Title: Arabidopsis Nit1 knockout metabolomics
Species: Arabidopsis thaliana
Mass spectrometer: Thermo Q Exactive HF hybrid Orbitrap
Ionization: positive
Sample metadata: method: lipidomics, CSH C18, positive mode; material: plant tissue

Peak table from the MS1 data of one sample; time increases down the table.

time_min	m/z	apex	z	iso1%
4.03	750.507	1.7e6	1	48
4.03	184.120	1.1e6	-	-
4.04	392.778	4.6e6	2	46
4.04	876.561	3.6e6	1	54
4.04	599.504	3.0e6	1	42
4.04	942.616	2.8e6	1	64
4.04	806.539	9.4e5	-	-
4.04	816.540	6.9e5	-	-
4.04	233.112	5.3e5	-	-
4.04	859.535	1.2e6	-	-
4.04	802.596	8.3e5	1	54
4.04	758.472	6.2e5	1	46
4.05	855.501	1.4e6	1	52
4.05	947.572	1.0e6	1	59
4.05	824.542	6.4e5	1	50
4.05	854.628	5.5e5	1	41
4.05	182.128	5.5e5	-	-
4.06	599.468	1.5e6	1	48
4.06	806.578	5.7e5	1	71
4.06	437.411	5.2e5	-	-
4.06	350.255	6.3e5	-	-
4.06	563.468	4.9e5	1	45
4.07	160.076	4.0e6	1	12
4.07	820.550	3.6e6	1	53
4.07	959.572	3.0e6	1	55
4.07	324.217	2.2e6	1	21
4.07	236.168	1.9e6	1	12
4.07	410.778	1.4e6	2	42
4.07	622.445	9.4e5	1	37
4.07	535.412	7.5e5	1	41
4.07	338.342	7.2e5	-	-
4.07	781.556	6.9e5	-	-
4.07	242.121	6.5e5	-	-
4.07	381.316	6.1e5	1	30
4.07	881.517	5.9e5	-	-
4.07	228.105	5.8e5	-	-
4.07	187.058	5.4e5	-	-
4.07	478.390	5.4e5	-	-
4.07	921.556	5.2e5	1	59
4.07	247.167	4.9e5	-	-
